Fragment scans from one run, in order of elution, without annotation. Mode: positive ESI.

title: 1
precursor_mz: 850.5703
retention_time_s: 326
moz: [184.0726,804.5557,828.5562]
ab: [18,28,100]

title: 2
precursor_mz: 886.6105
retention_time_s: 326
moz: [184.0724,625.5205,626.5240,804.5581,828.5564,850.5443,850.5944,886.6197]
ab: [7,5,11,24,100,17,10,4]

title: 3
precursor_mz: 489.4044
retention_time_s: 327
moz: [59.0629,428.3649,432.3806,489.4071]
ab: [15,8,100,50]

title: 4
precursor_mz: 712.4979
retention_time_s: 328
moz: [428.3681,432.3822,489.4074,529.4764,571.4737,653.4757,712.4978]
ab: [8,40,37,11,100,15,95]

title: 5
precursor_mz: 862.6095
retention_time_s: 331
moz: [184.0730,643.4728,804.5570,826.5391,862.6095]
ab: [14,4,100,23,20]

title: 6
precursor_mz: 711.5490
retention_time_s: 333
moz: [184.0724,528.4739,652.4677,692.5208,711.5444]
ab: [16,11,15,100,53]

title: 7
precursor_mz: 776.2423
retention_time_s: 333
moz: [184.0729,339.2900,340.2928,355.0704,593.4550,692.5265,711.5427,717.4491,727.5768,730.5425,776.2349]
ab: [27,13,6,5,36,4,10,36,100,26,9]

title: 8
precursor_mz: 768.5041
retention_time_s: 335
moz: [184.0727,709.4215,752.5222,756.5413,757.5506]
ab: [76,7,14,6,100]

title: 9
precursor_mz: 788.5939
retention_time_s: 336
moz: [184.0728,730.5381,768.5535,788.5912]
ab: [14,100,8,20]

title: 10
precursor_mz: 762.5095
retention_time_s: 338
moz: [184.0732,577.5201,621.4890,754.5417,762.5138]
ab: [45,20,83,94,100]

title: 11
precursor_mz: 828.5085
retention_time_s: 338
moz: [184.0731,185.0760,806.5663]
ab: [26,5,100]

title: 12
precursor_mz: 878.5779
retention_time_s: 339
moz: [184.0731,476.3146,526.3329,597.4933,601.5208,624.2975,759.4295,769.4659,806.5654,818.5058,828.5364]
ab: [14,7,5,4,13,5,4,5,100,13,82]

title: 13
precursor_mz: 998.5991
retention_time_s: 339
moz: [184.0726,804.5553,806.5696,818.5014,828.5424,878.5271,998.5850]
ab: [7,44,10,6,6,100,11]

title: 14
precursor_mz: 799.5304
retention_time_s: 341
moz: [184.0723,387.2894,388.2887,476.3120,526.3302,528.3088,529.3146,589.5201,597.4874,613.5153,614.5212,627.5298,633.4882,730.5444,738.5126,742.5414,759.4272,774.5429]
ab: [8,8,5,27,29,4,7,70,15,7,33,6,8,14,14,61,5,100]

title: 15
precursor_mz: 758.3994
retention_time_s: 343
moz: [184.0732,185.0758,186.0773,756.1625,756.5546]
ab: [100,23,8,5,5]

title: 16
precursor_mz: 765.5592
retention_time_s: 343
moz: [184.0728,185.0763,186.0769,580.5293,622.4869,623.4975,624.4990,756.5575,757.5583,758.5623]
ab: [73,19,7,5,4,5,22,6,14,100]

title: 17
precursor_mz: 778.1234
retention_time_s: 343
moz: [184.0728,578.5195,579.5250,580.5318,595.4717,622.4930,623.4936,624.4980,719.4634,756.5526,757.5580,758.5635,765.5182]
ab: [24,6,6,13,6,15,16,62,10,20,22,100,65]

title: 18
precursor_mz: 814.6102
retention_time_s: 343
moz: [184.0730,619.4718,743.4634,756.5555,802.5391,814.6080]
ab: [15,5,5,100,22,14]

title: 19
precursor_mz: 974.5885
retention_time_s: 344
moz: [184.0726,639.5360,756.5540,780.5546,818.5732,824.5495,974.5815]
ab: [16,21,35,100,10,12,26]

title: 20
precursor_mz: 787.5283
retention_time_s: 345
moz: [184.0729,185.0763,341.3037,417.2487,476.2452,476.3128,502.3282,526.3300,573.4939,597.4862,601.5216,602.5252,604.4981,646.4901,688.2651,759.4218,768.5095,785.1190]
ab: [63,9,6,5,4,55,32,39,12,7,12,100,6,18,4,8,4,4]

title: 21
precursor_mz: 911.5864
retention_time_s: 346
moz: [341.3062,651.5365,794.5602]
ab: [5,100,37]

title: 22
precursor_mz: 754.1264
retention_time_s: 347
moz: [184.0734,685.5601,703.5731,717.5897]
ab: [100,5,19,44]

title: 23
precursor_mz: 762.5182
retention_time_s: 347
moz: [184.0736,577.5204,621.4891,704.5790,717.5890,762.5209]
ab: [5,98,58,6,5,100]

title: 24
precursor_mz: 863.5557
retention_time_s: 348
moz: [603.5357,651.5388,669.4887,793.4772,836.5443,852.5564,863.5580]
ab: [29,100,10,9,13,47,4]

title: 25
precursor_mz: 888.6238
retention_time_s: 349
moz: [184.0735,341.3069,342.3097,603.5350,627.5363,628.5403,830.5733,880.5892]
ab: [13,7,5,22,17,100,94,17]

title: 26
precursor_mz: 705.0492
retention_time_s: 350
moz: [184.0730,185.0757,627.5373,686.5696,702.3550]
ab: [100,36,10,9,5]

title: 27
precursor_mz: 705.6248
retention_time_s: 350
moz: [184.0732,185.0759,186.0776,687.5736]
ab: [100,32,13,5]

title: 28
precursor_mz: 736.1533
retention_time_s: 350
moz: [184.0731,573.4873,714.5057,718.5395]
ab: [33,21,6,100]

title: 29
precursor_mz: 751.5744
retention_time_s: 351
moz: [184.0726,311.2583,577.5204,579.5258,597.4892,738.5092,751.5707]
ab: [12,7,75,8,100,19,41]

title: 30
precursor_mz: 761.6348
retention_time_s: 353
moz: [184.0737,703.5756,756.5534]
ab: [100,11,87]

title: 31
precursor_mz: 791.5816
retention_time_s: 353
moz: [603.5368,647.5042,649.5101,650.5134,788.5186]
ab: [19,100,5,19,12]

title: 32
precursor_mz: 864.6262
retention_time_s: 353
moz: [184.0733,603.5349,604.5386,647.5054,650.5139,791.5378,806.5705,864.6210]
ab: [15,4,9,17,12,16,100,19]

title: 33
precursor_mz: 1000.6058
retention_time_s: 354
moz: [184.0731,341.3056,627.5350,806.5702,887.5649,904.5333,904.5822,1000.5990]
ab: [10,6,100,97,13,4,9,23]

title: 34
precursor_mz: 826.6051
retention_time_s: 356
moz: [184.0734,627.5330,745.5586,768.5563,782.5724,826.6023]
ab: [22,4,25,100,4,28]

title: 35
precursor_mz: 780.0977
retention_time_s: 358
moz: [184.0732,185.0756,745.5558,746.5609]
ab: [31,6,5,100]

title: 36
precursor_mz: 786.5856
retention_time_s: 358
moz: [164.0073,184.0726,185.0760,186.0768,187.0797,623.5054,645.4834,743.4607,746.5620,779.5479,780.5500,786.5817]
ab: [1,13,4,4,1,1,8,3,9,1,14,100]

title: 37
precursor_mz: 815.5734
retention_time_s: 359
moz: [184.0732,627.5365,630.5477,756.5550,757.5585,812.5459]
ab: [14,17,7,11,100,6]

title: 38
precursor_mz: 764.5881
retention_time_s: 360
moz: [184.0736,337.2747,623.5031,706.5395]
ab: [9,21,100,22]

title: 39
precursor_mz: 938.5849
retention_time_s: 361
moz: [184.0732,744.5549,832.5870,938.5887]
ab: [30,14,100,5]

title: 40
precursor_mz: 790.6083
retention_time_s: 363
moz: [184.0734,649.5208,732.5557,770.5723]
ab: [23,55,100,14]

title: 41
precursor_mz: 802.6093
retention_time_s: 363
moz: [184.0722,599.5038,649.5162,732.5580,740.5274,744.5568,790.5366,798.5837]
ab: [17,34,62,100,27,31,12,59]

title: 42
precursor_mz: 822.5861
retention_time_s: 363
moz: [184.0728,385.2763,526.2964,599.5054,605.5421,623.5077,649.5228,732.5524,740.5263,740.5630,744.5570,764.5275,790.5404,798.5825,802.4756,802.5469,802.6080,822.5964]
ab: [23,5,3,14,2,13,28,42,9,2,21,15,8,24,2,12,8,100]

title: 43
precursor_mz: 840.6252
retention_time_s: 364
moz: [184.0730,653.5530,655.5605,782.5728,822.5995,838.5629]
ab: [11,100,21,80,8,47]

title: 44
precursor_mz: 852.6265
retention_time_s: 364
moz: [184.0727,653.5506,654.5567,655.5569,782.5726,794.5704,822.5878,838.5661,840.5857,852.6251]
ab: [20,55,7,29,100,45,4,21,31,8]

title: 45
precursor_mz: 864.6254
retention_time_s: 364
moz: [184.0730,653.5513,782.5748,794.5684,806.5731,864.6255]
ab: [14,5,9,10,100,16]

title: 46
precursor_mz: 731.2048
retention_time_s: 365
moz: [184.0730,705.5926]
ab: [58,100]

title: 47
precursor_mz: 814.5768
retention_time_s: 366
moz: [184.0727,629.5515,673.5208,754.5388,814.5668]
ab: [9,99,8,16,100]

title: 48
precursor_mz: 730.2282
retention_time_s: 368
moz: [184.0736,717.5930]
ab: [67,100]

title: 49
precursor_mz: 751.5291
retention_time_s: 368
moz: [184.0739,185.0764,186.0790,734.5615]
ab: [60,21,8,100]

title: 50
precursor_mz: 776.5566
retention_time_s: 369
moz: [184.0735,476.3129,478.3281,591.5363,635.5056,733.5637,734.5623,776.5528]
ab: [23,4,7,38,22,4,89,100]

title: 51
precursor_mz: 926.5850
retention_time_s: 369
moz: [184.0728,478.3271,591.5356,635.5048,732.5583,734.5618,776.5588,926.5810]
ab: [28,7,44,25,93,48,100,21]

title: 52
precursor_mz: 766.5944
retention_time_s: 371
moz: [184.0723,579.5352,623.5034,625.5106,764.5441]
ab: [58,9,79,29,100]

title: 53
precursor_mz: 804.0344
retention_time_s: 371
moz: [184.0723,623.5019,625.5118,764.5461,766.5724]
ab: [15,11,18,14,100]

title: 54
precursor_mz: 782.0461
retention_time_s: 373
moz: [184.0727,720.5536,761.5808,762.5846]
ab: [57,7,8,100]

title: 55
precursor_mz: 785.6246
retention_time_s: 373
moz: [184.0731,185.0760,186.0776,782.5721,783.0976]
ab: [100,37,26,22,7]

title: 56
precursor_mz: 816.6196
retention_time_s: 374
moz: [184.0729,649.5196,758.5725,790.5759]
ab: [24,5,100,27]

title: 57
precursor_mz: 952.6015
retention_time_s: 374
moz: [184.0730,758.5712,816.6028,952.6046]
ab: [13,100,15,11]

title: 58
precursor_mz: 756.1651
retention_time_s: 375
moz: [184.0740,311.2584,388.2606,549.4872,557.4932,690.5089,698.5152]
ab: [5,34,16,100,14,64,58]

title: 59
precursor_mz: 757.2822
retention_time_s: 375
moz: [184.0724,309.2426,311.2580,388.2636,549.4854,549.5329,557.4899,627.5104,690.5129,698.5151,755.5651]
ab: [39,4,22,16,100,4,13,6,60,75,5]

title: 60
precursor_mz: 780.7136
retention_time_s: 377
moz: [146.9809,184.0723,385.2739,388.2618,575.5021,597.4854,631.5114,721.4785,758.5703,772.5288,778.0856]
ab: [8,33,31,13,16,67,11,80,8,100,5]

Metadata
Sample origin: Rattus norvegicus
Preparation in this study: Lipid extraction from supraspinatus muscle.
Material: supraspinatus muscle
Setting: right shoulder
Time: 30 days after surgery
Health: rotator cuff tear
Data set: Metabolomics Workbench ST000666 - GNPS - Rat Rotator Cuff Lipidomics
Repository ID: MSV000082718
